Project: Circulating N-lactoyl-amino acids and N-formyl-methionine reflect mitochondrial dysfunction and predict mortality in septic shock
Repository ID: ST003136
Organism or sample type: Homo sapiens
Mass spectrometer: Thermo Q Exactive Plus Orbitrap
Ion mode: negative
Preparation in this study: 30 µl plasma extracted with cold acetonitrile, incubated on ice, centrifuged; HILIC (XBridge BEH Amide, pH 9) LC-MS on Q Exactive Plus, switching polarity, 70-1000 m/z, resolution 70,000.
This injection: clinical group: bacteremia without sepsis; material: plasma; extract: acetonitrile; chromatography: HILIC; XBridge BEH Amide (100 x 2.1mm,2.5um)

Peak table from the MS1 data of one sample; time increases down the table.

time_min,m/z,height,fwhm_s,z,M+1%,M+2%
2.56,484.238,5.1e4,13,-,-,-
2.56,227.129,5.0e4,13,-,-,-
2.56,156.001,4.9e4,62,-,-,-
2.56,275.612,4.8e4,9,-,-,-
2.56,286.917,4.8e4,20,-,-,-
2.56,142.996,4.5e4,19,-,-,-
2.56,260.623,4.4e4,8,-,-,-
2.56,311.071,4.3e4,26,-,-,-
2.56,100.988,4.2e4,15,-,-,-
2.56,136.991,4.1e4,28,-,-,-
2.56,197.994,4.0e4,6,-,-,-
2.56,184.000,4.0e4,11,-,-,-
2.56,282.636,3.8e4,8,-,-,-
2.56,275.104,3.8e4,11,-,-,-
2.56,241.120,3.6e4,9,-,-,-
2.56,135.012,3.6e4,9,-,-,-
2.56,185.046,3.5e4,14,-,-,-
2.56,201.077,3.5e4,9,-,-,-
2.56,297.207,3.5e4,6,-,-,-
2.56,155.947,3.5e4,5,-,-,-
2.56,138.986,3.5e4,10,-,-,-
2.56,241.218,3.5e4,89,-,-,-
2.56,258.987,3.2e4,5,-,-,-
2.56,127.051,3.2e4,14,-,-,-
2.56,159.030,3.1e4,11,-,-,-
2.58,295.112,6.9e5,9,2,28,-
2.58,76.970,4.9e5,11,-,-,-
2.58,241.615,3.9e5,9,2,26,-
2.58,196.994,3.8e5,10,-,-,-
2.58,209.046,3.3e5,13,1,11,-
2.58,103.015,3.2e5,9,-,-,-
2.58,176.984,3.1e5,13,-,-,-
2.58,154.947,2.9e5,10,-,-,-
2.58,208.062,2.4e5,13,-,-,-
2.58,173.958,2.3e5,9,-,-,-
2.58,232.979,1.9e5,9,-,-,-
2.58,174.955,1.4e5,9,-,-,-
2.58,170.082,1.4e5,13,-,-,-
2.58,358.173,9.6e4,9,-,-,-
2.58,268.112,8.3e4,10,-,-,-
2.58,182.032,8.2e4,18,-,-,-
2.58,286.105,8.0e4,10,-,-,-
2.58,232.925,7.8e4,8,-,-,-
2.58,182.028,7.6e4,13,-,-,-
2.58,181.087,6.7e4,9,-,-,-
2.58,274.112,6.5e4,9,-,-,-
2.58,121.066,6.4e4,9,-,-,-
2.58,286.604,6.3e4,8,-,-,-
2.58,169.087,6.3e4,10,-,-,-
2.58,315.136,6.0e4,9,-,-,-
2.58,120.017,5.9e4,11,-,-,-
2.58,201.113,5.9e4,18,-,-,-
2.58,187.061,5.5e4,18,-,-,-
2.58,260.605,5.2e4,8,-,-,-
2.58,118.051,5.1e4,10,-,-,-
2.58,214.094,4.7e4,11,-,-,-
2.58,616.202,4.5e4,14,-,-,-
2.58,262.955,4.5e4,18,-,-,-
2.58,329.662,4.4e4,13,-,-,-
2.58,99.926,4.3e4,19,-,-,-
2.58,213.079,3.6e4,91,-,-,-
2.58,230.013,3.5e4,8,-,-,-
2.58,113.061,3.4e4,63,-,-,-
2.58,328.985,3.3e4,42,-,-,-
2.58,317.115,3.0e4,13,-,-,-
2.60,336.160,4.7e5,10,2,46,-
2.60,262.620,3.4e5,10,2,30,-
2.60,204.971,2.4e5,19,-,-,-
2.60,127.999,2.4e5,16,-,-,-
2.60,181.010,2.2e5,13,-,-,-
2.60,202.109,2.0e5,14,-,-,-
2.60,95.980,1.9e5,11,-,-,-
2.60,283.192,1.9e5,15,1,16,-
2.60,263.628,1.7e5,9,2,35,-
2.60,96.978,1.5e5,11,-,-,-
2.60,188.939,1.3e5,20,-,-,-
2.60,100.986,1.1e5,24,-,-,-
2.60,114.934,1.1e5,16,-,-,-
2.60,143.035,8.8e4,15,-,-,-
2.60,199.098,8.3e4,13,-,-,-
2.60,171.066,7.5e4,16,-,-,-
2.60,262.113,7.3e4,9,-,-,-
2.60,161.056,7.2e4,14,-,-,-
2.60,228.932,7.0e4,14,-,-,-
2.60,152.071,6.8e4,13,-,-,-
2.60,180.034,6.7e4,11,-,-,-
2.60,195.115,6.5e4,13,-,-,-
2.60,296.109,6.5e4,8,-,-,-
2.60,223.020,6.0e4,15,-,-,-
2.60,269.120,5.8e4,8,-,-,-
2.60,194.940,5.4e4,9,-,-,-
2.60,248.166,5.2e4,9,-,-,-
2.60,181.051,4.7e4,19,-,-,-
2.60,303.154,4.2e4,6,-,-,-
2.60,154.051,3.9e4,13,-,-,-
2.60,242.104,3.9e4,11,-,-,-
2.60,227.093,3.7e4,11,-,-,-
2.60,145.014,3.7e4,30,-,-,-
2.60,636.300,3.6e4,10,-,-,-
2.60,139.051,3.4e4,42,-,-,-
2.60,227.005,3.2e4,14,-,-,-
2.60,190.051,3.1e4,9,-,-,-
2.62,344.157,7.0e5,11,2,39,-
2.62,285.207,5.0e5,14,-,-,-
2.62,189.113,4.5e5,11,1,12,-
2.62,553.248,3.0e5,21,1,26,-
2.62,218.031,2.7e5,15,-,-,-
2.62,329.166,2.3e5,10,-,-,-
2.62,343.149,1.7e5,13,2,45,-
2.62,115.945,1.4e5,10,-,-,-
2.62,141.056,1.2e5,13,-,-,-
2.62,175.025,1.2e5,15,-,-,-
2.62,158.950,1.1e5,10,-,-,-
2.62,164.978,1.0e5,19,-,-,-
2.62,166.984,8.4e4,16,-,-,-
2.62,601.232,8.4e4,14,-,-,-
2.62,301.120,8.3e4,10,-,-,-
2.62,367.103,8.2e4,13,-,-,-
2.62,253.109,8.0e4,11,-,-,-
2.62,343.167,7.2e4,8,-,-,-
2.62,342.142,7.0e4,11,-,-,-
2.62,162.960,6.8e4,14,-,-,-
2.62,122.968,6.4e4,20,-,-,-
2.62,186.077,6.3e4,15,-,-,-
2.62,118.927,6.3e4,16,-,-,-
2.62,257.034,6.3e4,11,-,-,-
2.62,214.145,6.2e4,11,-,-,-
2.62,116.063,5.5e4,9,-,-,-
2.62,351.165,5.4e4,10,-,-,-
2.62,470.289,5.2e4,19,-,-,-
2.62,261.104,5.1e4,8,-,-,-
2.62,144.067,5.0e4,15,-,-,-
2.62,122.976,4.8e4,34,-,-,-
2.62,266.148,4.7e4,8,-,-,-
2.62,536.266,4.4e4,25,-,-,-
2.62,79.957,4.3e4,9,-,-,-
2.62,159.010,4.0e4,20,-,-,-
2.62,526.248,4.0e4,10,-,-,-
2.62,596.288,4.0e4,18,-,-,-
2.62,622.210,3.9e4,10,-,-,-
2.62,446.291,3.9e4,19,-,-,-
2.62,302.146,3.8e4,6,-,-,-
2.62,445.227,3.7e4,9,-,-,-
2.62,126.020,3.5e4,34,-,-,-
2.62,220.887,3.4e4,43,-,-,-
2.62,465.250,3.4e4,25,-,-,-
2.62,167.108,3.3e4,23,-,-,-
2.62,310.935,3.0e4,14,-,-,-
2.62,244.906,2.8e4,19,-,-,-
2.62,137.987,2.8e4,10,-,-,-
2.65,113.024,7.3e5,11,1,7,-
2.65,118.041,4.5e5,19,1,8,-
2.65,131.035,4.0e5,19,1,8,-
2.65,356.175,2.7e5,8,2,39,-
2.65,92.023,2.3e5,14,-,-,-
2.65,136.052,1.9e5,19,-,-,-
2.65,112.004,1.6e5,11,-,-,-
2.65,173.082,1.4e5,9,-,-,-
2.65,125.900,8.8e4,15,-,-,-
2.65,89.043,8.3e4,18,-,-,-
2.65,99.045,5.7e4,33,-,-,-
2.65,122.024,5.6e4,11,-,-,-
2.65,511.218,5.3e4,23,-,-,-
2.65,185.082,5.2e4,14,-,-,-
2.65,530.310,4.9e4,15,-,-,-
2.65,155.035,4.8e4,16,-,-,-
2.65,161.082,4.7e4,21,-,-,-
2.65,363.165,4.4e4,9,-,-,-
2.65,245.093,4.2e4,11,-,-,-
2.65,173.004,4.1e4,16,-,-,-
2.65,271.128,3.8e4,9,-,-,-
2.67,154.062,1.1e5,16,-,-,-
2.67,167.035,9.1e4,23,-,-,-
2.67,337.167,5.5e4,13,-,-,-
2.67,187.055,5.1e4,14,-,-,-
2.67,228.028,4.3e4,28,-,-,-
2.67,214.955,4.0e4,11,-,-,-
2.69,219.037,5.4e5,11,-,-,-
2.69,210.044,1.9e5,11,-,-,-
2.69,197.032,1.7e5,14,-,-,-
2.69,190.994,1.4e5,27,-,-,-
2.69,98.967,1.3e5,9,-,-,-
2.69,71.050,1.3e5,25,-,-,-
2.69,208.935,1.2e5,19,-,-,-
2.69,194.004,1.1e5,28,-,-,-
2.69,183.061,9.9e4,19,-,-,-
2.69,203.129,9.4e4,19,-,-,-
2.69,151.993,6.1e4,25,-,-,-
2.69,210.932,6.0e4,16,-,-,-
2.69,265.057,5.3e4,18,-,-,-
2.69,173.039,5.0e4,10,-,-,-
2.69,268.067,4.9e4,10,-,-,-
2.69,105.019,4.5e4,15,-,-,-
2.69,121.033,3.9e4,16,-,-,-
2.69,198.071,3.6e4,5,-,-,-
2.69,155.007,3.4e4,20,-,-,-
2.69,202.036,3.0e4,8,-,-,-
2.71,213.017,7.5e5,13,1,7,36
2.71,194.046,6.2e5,21,-,-,-
2.71,96.970,2.7e5,10,-,-,-
2.71,221.035,1.5e5,13,-,-,-
2.71,166.027,8.0e4,19,-,-,-
2.71,148.983,7.4e4,27,-,-,-
2.71,237.062,4.9e4,21,-,-,-
2.71,216.034,4.8e4,11,-,-,-
2.71,271.077,4.4e4,11,-,-,-
2.71,243.082,3.3e4,11,-,-,-
2.71,274.087,2.9e4,13,-,-,-
2.71,234.048,2.8e4,13,-,-,-
2.73,114.936,2.4e5,59,-,-,-
2.73,203.027,2.0e5,18,-,-,-
2.73,209.068,1.4e5,16,1,23,-
2.73,221.999,1.3e5,19,-,-,-
2.73,269.151,1.1e5,28,-,-,-
2.73,218.989,8.1e4,18,-,-,-
2.73,349.243,6.0e4,18,-,-,-
2.73,164.002,5.5e4,24,-,-,-
2.73,310.015,4.6e4,11,-,-,-
2.73,221.067,4.0e4,18,-,-,-
2.73,274.976,3.0e4,25,-,-,-
2.73,165.078,3.0e4,9,-,-,-
2.73,184.986,2.8e4,14,-,-,-
2.75,227.087,2.3e5,13,-,-,-
2.75,125.036,2.1e5,11,-,-,-
2.75,130.011,1.3e5,23,-,-,-
2.75,117.098,9.0e4,21,-,-,-
2.75,87.036,6.3e4,16,-,-,-
2.75,90.047,6.0e4,15,-,-,-
2.75,212.981,5.0e4,14,-,-,-
2.75,205.039,3.7e4,8,-,-,-
2.77,143.108,7.7e5,20,1,8,-
2.77,293.055,6.5e5,13,1,11,32
2.77,126.031,5.6e5,24,1,5,-
2.77,257.078,5.1e5,13,1,11,-
2.77,127.001,2.1e5,30,-,-,-
2.77,167.066,2.0e5,15,-,-,-
2.77,203.042,1.0e5,11,-,-,-
2.77,317.099,7.7e4,10,-,-,-
2.77,122.037,7.0e4,14,-,-,-
2.77,195.049,6.2e4,11,-,-,-
2.77,117.070,4.8e4,10,-,-,-
2.77,233.104,4.0e4,10,-,-,-
2.77,180.926,3.9e4,23,-,-,-
2.77,233.155,3.6e4,29,-,-,-
2.77,368.104,3.3e4,20,-,-,-
2.79,110.036,7.8e5,10,-,-,-
2.79,320.074,2.1e5,10,1,13,-
2.79,87.012,1.5e5,15,-,-,-
2.79,86.970,1.4e5,25,-,-,-
2.79,206.018,1.1e5,23,-,-,-
2.79,117.013,9.2e4,14,-,-,-
2.79,165.092,7.7e4,20,-,-,-
2.79,225.009,5.0e4,19,-,-,-
2.79,215.990,4.7e4,15,-,-,-
2.79,155.071,4.1e4,33,-,-,-
2.79,345.094,3.9e4,8,-,-,-
2.79,245.231,3.4e4,15,-,-,-
2.79,237.973,3.2e4,13,-,-,-
2.79,206.968,2.9e4,27,-,-,-
2.79,289.221,2.9e4,16,-,-,-
2.81,442.122,4.1e5,9,1,17,-
2.81,197.007,3.0e5,18,-,-,-
2.81,369.080,3.0e5,20,-,-,-
2.81,144.967,7.3e4,19,-,-,-
2.81,141.044,5.9e4,23,-,-,-
2.81,358.002,5.2e4,22,-,-,-
2.81,191.108,4.8e4,34,-,-,-
2.81,122.024,4.4e4,14,-,-,-
2.81,243.992,4.2e4,23,-,-,-
2.81,313.025,3.8e4,13,-,-,-
2.81,149.945,3.5e4,25,-,-,-
2.81,352.110,3.4e4,8,-,-,-
2.81,281.089,3.1e4,18,-,-,-
2.81,174.996,2.9e4,11,-,-,-
2.81,246.011,2.8e4,19,-,-,-
2.81,163.061,2.8e4,10,-,-,-
2.83,200.017,4.9e5,18,-,-,-
2.83,172.022,2.3e5,24,-,-,-
2.83,117.052,2.2e5,20,-,-,-
2.83,230.064,7.3e4,16,-,-,-
2.83,117.042,4.8e4,19,-,-,-
2.83,117.063,4.8e4,20,-,-,-
2.83,266.040,4.0e4,22,-,-,-
2.83,348.104,3.4e4,10,-,-,-
2.83,268.019,3.3e4,18,-,-,-
2.83,170.991,3.0e4,18,-,-,-
2.85,169.012,2.8e5,24,-,-,-
2.85,159.077,2.5e5,11,-,-,-
2.85,117.060,2.4e5,23,-,-,-
2.85,227.054,1.2e5,15,-,-,-
2.85,195.054,8.9e4,10,-,-,-
2.85,283.962,5.6e4,22,-,-,-
2.85,151.997,4.4e4,23,-,-,-
2.85,185.034,4.2e4,22,-,-,-
2.85,119.068,4.2e4,21,-,-,-
2.85,219.099,3.7e4,8,-,-,-
2.85,197.051,3.2e4,8,-,-,-
2.85,103.957,3.0e4,25,-,-,-
2.88,349.202,3.9e4,21,-,-,-
2.88,436.136,3.9e4,6,-,-,-
2.88,321.096,3.7e4,15,-,-,-
2.88,391.062,3.5e4,16,-,-,-
2.88,171.986,3.0e4,13,-,-,-
2.90,269.014,2.0e5,22,-,-,-
2.90,128.035,1.8e5,25,-,-,-
2.90,265.075,7.0e4,90,-,-,-
2.90,147.978,6.3e4,20,-,-,-
2.90,111.009,6.3e4,29,-,-,-
2.90,370.084,5.8e4,18,-,-,-
2.90,343.078,4.5e4,18,-,-,-
2.90,300.040,4.5e4,31,-,-,-
2.90,120.057,4.3e4,29,-,-,-
2.90,288.049,3.6e4,13,-,-,-
2.90,130.041,3.5e4,26,-,-,-
2.90,416.022,3.4e4,25,-,-,-
2.92,99.009,2.3e5,25,-,-,-
2.92,117.052,1.9e5,11,-,-,-
2.92,125.025,1.7e5,23,-,-,-
2.92,199.059,1.4e5,18,-,-,-
2.92,261.074,1.2e5,20,-,-,-
2.92,234.150,7.0e4,9,-,-,-
2.92,117.038,3.7e4,11,-,-,-
2.92,132.020,3.6e4,105,-,-,-
2.92,363.165,3.6e4,14,-,-,-
2.92,291.059,3.1e4,6,-,-,-
2.94,133.051,3.8e5,25,1,6,-
2.94,263.029,1.3e5,16,-,-,-
2.94,217.089,6.0e4,9,-,-,-
2.94,125.900,5.8e4,18,-,-,-
2.94,122.025,4.0e4,9,-,-,-
2.94,143.021,3.8e4,29,-,-,-
2.94,111.039,3.5e4,24,-,-,-
2.94,156.965,3.2e4,24,-,-,-
2.96,151.061,3.2e5,9,-,-,-
2.96,200.033,1.7e5,16,-,-,-
2.96,186.041,1.5e5,18,-,-,-
2.96,247.032,6.9e4,23,-,-,-
2.96,240.025,4.0e4,14,-,-,-
2.96,363.095,3.5e4,13,-,-,-
2.96,466.133,3.1e4,6,-,-,-
2.98,260.054,5.9e4,15,-,-,-
2.98,385.077,3.6e4,14,-,-,-
2.98,91.040,3.2e4,9,-,-,-
3.00,284.089,1.5e5,11,1,17,-
3.00,393.121,3.9e4,9,-,-,-
3.00,152.047,3.5e4,9,-,-,-
3.00,320.066,3.3e4,6,-,-,-
3.00,356.099,2.9e4,14,-,-,-
3.02,147.066,2.6e5,27,1,7,-
3.02,161.046,2.1e5,38,-,-,-
3.02,390.147,1.6e5,11,1,20,-
3.02,341.110,6.5e4,10,-,-,-
3.02,370.135,6.1e4,18,2,56,-
3.02,203.033,4.8e4,9,-,-,-
3.02,263.054,4.6e4,9,-,-,-
3.02,392.127,4.2e4,9,-,-,-
3.05,124.002,2.7e5,60,-,-,-
3.05,177.040,2.2e5,14,-,-,-
3.05,216.034,9.4e4,9,-,-,-
3.05,362.084,6.7e4,11,-,-,-
3.05,101.981,5.0e4,22,-,-,-
3.05,84.029,4.8e4,61,-,-,-
3.05,213.002,3.4e4,10,-,-,-
3.05,99.958,3.0e4,14,-,-,-
3.07,146.966,1.7e5,21,-,-,-
3.07,137.024,8.7e4,21,-,-,-
3.07,123.056,4.1e4,89,-,-,-
3.07,134.973,3.9e4,11,-,-,-
3.07,266.028,2.9e4,9,-,-,-
3.09,264.130,3.6e4,5,-,-,-
3.11,428.106,4.1e5,5,-,-,-
3.11,157.013,4.0e5,5,-,-,-
3.11,192.990,3.2e5,9,-,-,-
3.11,141.092,1.9e5,11,-,-,-
3.11,220.009,1.4e5,4,-,-,-
3.11,236.010,1.1e5,19,-,-,-
3.11,194.987,1.1e5,5,-,-,-
3.11,74.962,7.0e4,27,-,-,-
3.11,135.012,3.3e4,6,-,-,-
3.11,275.997,3.3e4,8,-,-,-
3.13,306.058,5.3e5,7,-,-,-
3.13,119.947,2.5e5,6,-,-,-
3.13,239.009,1.0e5,6,-,-,-
3.13,106.041,8.7e4,30,-,-,-
3.13,297.051,5.6e4,5,-,-,-
3.15,425.121,1.1e5,7,-,-,-
3.15,121.944,8.6e4,5,-,-,-
3.17,250.949,6.1e5,6,-,-,-
3.17,290.919,5.5e5,7,-,-,-
3.17,252.946,3.6e5,6,-,-,-
3.17,197.808,2.2e5,17,-,-,-
3.17,195.811,1.9e5,15,-,-,-
3.17,303.083,1.8e5,11,-,-,-
3.17,201.027,1.8e5,8,-,-,-
3.17,168.858,1.4e5,9,-,-,-
3.17,158.021,1.2e5,6,-,-,-
3.17,199.805,1.1e5,15,-,-,-
3.17,317.066,9.8e4,5,-,-,-
3.17,304.897,9.6e4,6,-,-,-
3.17,292.916,7.9e4,5,-,-,-
